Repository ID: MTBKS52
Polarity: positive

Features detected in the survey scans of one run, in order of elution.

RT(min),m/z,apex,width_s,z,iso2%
7.16,135.113,1.8e1,3,-,-
7.16,386.152,1.3e1,3,-,-
7.17,713.376,7.0e1,3,-,-
7.17,266.055,6.7e1,3,-,-
7.17,679.437,5.5e1,2,-,-
7.17,365.137,5.0e1,2,-,-
7.17,374.287,4.8e1,5,-,-
7.17,362.137,2.3e1,3,-,-
7.17,213.147,2.2e1,3,-,-
7.20,112.952,1.0e1,3,-,-
7.21,100.011,1.1e1,5,-,-
7.26,425.181,5.3e1,4,-,-
7.26,156.960,1.0e1,4,-,-
7.27,141.956,4.0e1,6,-,-
7.29,112.013,3.3e1,4,-,-
7.30,171.995,1.6e1,5,-,-
7.30,209.120,1.2e1,4,-,-
7.30,102.024,1.1e1,6,-,-
7.31,169.979,2.2e1,6,-,-
7.31,149.950,1.0e1,5,-,-
7.32,135.080,1.8e1,3,-,-
7.35,303.890,9.1e0,3,-,-
7.38,186.955,5.5e1,19,-,-
7.38,115.968,2.0e1,13,-,-
7.41,127.036,1.6e1,5,-,-
7.42,401.178,4.7e1,3,-,-
7.42,432.102,1.8e1,4,-,-
7.44,114.968,1.5e1,4,-,-
7.44,182.965,9.4e0,5,-,-
7.48,171.986,1.3e1,5,-,-
7.48,141.959,4.0e1,9,-,-
7.50,159.965,1.6e1,10,-,-
7.51,111.516,1.3e1,4,-,-
7.53,147.114,6.9e1,3,-,-
7.53,285.062,3.6e1,3,-,-
7.53,182.976,1.3e1,4,-,-
7.54,115.963,1.8e1,13,-,-
7.55,141.957,4.3e1,4,-,-
7.55,113.013,1.0e1,6,-,-
7.56,112.956,1.6e1,8,-,-
7.56,114.966,1.5e1,3,-,-
7.57,111.982,2.6e1,6,-,-
7.57,158.002,1.5e1,4,-,-
7.57,156.974,1.4e1,4,-,-
7.59,387.171,5.7e1,3,1,-
7.60,278.222,5.5e1,4,-,-
7.60,213.146,4.4e1,3,-,-
7.60,718.398,4.1e1,2,-,-
7.60,348.268,3.0e1,3,-,-
7.60,369.198,2.4e1,3,-,-
7.61,133.102,2.4e1,4,-,-
7.62,389.172,2.0e1,5,-,-
7.63,128.951,5.5e1,7,-,-
7.64,169.979,2.1e1,3,-,-
7.64,165.119,2.0e1,3,-,-
7.64,157.997,1.3e1,5,-,-
7.64,211.131,1.0e1,4,-,-
7.65,141.958,4.6e1,3,-,-
7.65,186.956,3.7e1,3,-,-
7.66,111.516,1.3e1,7,-,-
7.67,139.987,1.3e1,5,-,-
7.69,598.306,1.3e1,3,-,-
7.70,198.151,3.0e1,4,-,-
7.70,113.091,1.3e1,3,-,-
7.70,453.266,6.9e1,4,-,-
7.70,119.084,6.5e1,3,-,-
7.70,273.077,5.7e1,4,-,-
7.70,135.114,4.5e1,4,-,-
7.70,504.214,3.6e1,4,-,-
7.70,751.299,3.2e1,3,-,-
7.70,123.077,2.1e1,4,-,-
7.70,137.095,1.3e1,3,-,-
7.70,107.082,1.2e1,2,-,-
7.71,133.099,5.7e1,4,-,-
7.71,268.075,4.1e1,3,-,-
7.71,121.102,3.5e1,5,-,-
7.71,109.102,1.4e1,5,-,-
7.71,565.151,1.0e1,3,-,-
7.77,186.953,4.9e1,5,-,-
7.77,111.979,2.7e1,4,-,-
7.77,117.932,1.0e1,7,-,-
7.78,112.960,1.8e1,3,-,-
7.79,128.950,7.0e1,24,-,-
7.79,113.962,6.9e1,8,-,-
7.79,169.980,1.9e1,5,-,-
7.79,184.989,1.1e1,3,-,-
7.80,111.519,1.1e1,7,-,-
7.81,186.956,5.5e1,4,-,-
7.81,110.016,2.3e1,12,-,-
7.82,171.993,1.5e1,2,-,-
7.82,113.014,9.1e0,3,-,-
7.83,112.957,1.8e1,7,-,-
7.83,130.005,1.4e1,3,-,-
7.84,143.961,1.2e1,5,-,-
7.84,156.983,1.1e1,3,-,-
7.86,141.955,4.1e1,6,-,-
7.87,186.954,5.3e1,4,-,-
7.89,115.963,2.0e1,17,-,-
7.90,186.957,5.1e1,5,-,-
7.91,100.506,2.0e1,21,-,-
7.91,158.002,1.5e1,8,-,-
7.92,682.261,3.5e1,4,-,-
7.93,602.349,5.5e1,4,-,-
7.93,576.204,2.0e1,4,-,-
7.93,142.959,9.4e0,5,-,-
7.94,680.256,3.3e1,5,-,-
7.94,241.882,1.6e1,3,-,-
7.95,112.014,4.2e1,16,-,-
7.95,679.263,3.0e1,5,-,-
7.95,609.285,1.6e1,4,-,-
7.95,620.214,1.6e1,4,-,-
7.96,257.227,7.3e1,4,-,-
7.96,283.237,5.0e1,6,-,-
7.96,231.048,1.0e1,5,-,-
7.97,186.954,5.4e1,18,-,-
7.97,532.299,3.6e1,3,-,-
7.97,154.993,1.1e1,4,-,-
7.97,547.289,3.2e1,4,-,-
7.97,513.282,2.8e1,5,-,-
7.97,485.282,2.7e1,4,-,-
7.98,299.235,3.5e1,2,-,-
7.98,605.291,2.9e1,3,-,-
7.98,143.960,1.4e1,3,-,-
8.01,111.518,1.7e1,7,-,-
8.02,141.956,4.9e1,6,-,-
8.04,110.017,2.6e1,17,-,-
8.05,184.982,1.3e1,4,-,-
8.06,112.952,2.1e1,3,-,-
8.08,303.878,9.1e0,11,-,-
8.09,112.014,3.9e1,15,-,-
8.09,301.249,3.0e1,3,-,-
8.13,113.963,7.0e1,95,-,-
8.14,149.021,2.2e1,4,-,-
8.15,114.969,1.3e1,7,-,-
8.17,115.965,2.4e1,7,-,-
8.18,169.979,1.6e1,4,-,-
8.18,143.961,1.2e1,6,-,-
8.19,258.890,1.5e1,4,-,-
8.20,145.929,2.0e1,5,-,-
8.21,171.993,1.5e1,4,-,-
8.22,130.965,6.9e1,96,-,-
8.22,112.956,2.2e1,8,-,-
8.23,111.979,3.1e1,7,-,-
8.24,159.957,1.1e1,4,-,-
8.24,158.000,1.7e1,5,-,-
8.25,126.967,1.2e1,4,-,-
8.28,143.958,1.6e1,14,-,-
8.30,186.957,5.1e1,7,-,-
8.30,153.979,1.0e1,8,-,-
8.31,112.957,1.9e1,5,-,-
8.31,157.078,9.1e0,9,-,-
8.32,100.508,2.5e1,23,-,-
8.33,228.192,2.6e1,6,-,-
8.33,145.927,1.2e1,4,-,-
8.35,139.984,1.9e1,3,-,-
8.36,128.951,6.3e1,35,-,-
8.37,186.954,4.4e1,3,-,-
8.38,111.983,2.2e1,3,-,-
8.39,139.989,2.2e1,4,-,-
8.39,156.964,1.7e1,3,-,-
8.40,149.950,9.1e0,2,-,-
8.41,115.966,1.8e1,7,-,-
8.44,547.292,2.5e1,5,-,-
8.45,159.961,1.5e1,9,-,-
8.46,600.335,1.0e1,4,-,-
8.47,145.929,1.5e1,6,-,-
8.47,184.990,1.2e1,3,-,-
8.48,114.969,1.1e1,5,-,-
8.51,187.951,1.2e1,4,-,-
8.52,186.955,5.6e1,6,-,-
8.52,159.966,1.5e1,4,-,-
8.53,241.884,1.9e1,8,-,-
8.53,112.517,9.9e0,8,-,-
8.56,141.956,4.1e1,5,-,-
8.56,182.979,1.7e1,4,-,-
8.57,241.880,1.3e1,5,-,-
8.61,111.518,1.7e1,17,-,-
8.61,114.966,1.3e1,7,-,-
8.62,115.967,1.7e1,3,-,-
8.63,171.995,1.3e1,6,-,-
8.64,141.959,4.7e1,8,-,-
8.65,139.990,1.8e1,5,-,-
8.65,115.963,1.7e1,5,-,-
8.65,145.929,1.7e1,3,-,-
8.69,128.949,6.0e1,7,-,-
8.69,157.998,1.7e1,5,-,-
8.71,143.953,1.4e1,6,-,-
8.72,100.508,2.4e1,7,-,-
8.72,139.985,2.2e1,7,-,-
8.72,112.953,1.7e1,5,-,-
8.72,159.963,1.4e1,7,-,-
8.74,157.080,9.5e0,3,-,-
8.76,241.882,1.7e1,2,-,-
8.77,114.970,1.7e1,13,-,-
8.78,111.979,1.8e1,5,-,-
8.79,141.961,4.5e1,8,-,-
8.79,100.506,1.9e1,17,-,-
8.79,169.977,1.8e1,4,-,-
8.80,171.992,1.5e1,9,-,-
8.82,111.984,2.6e1,5,-,-
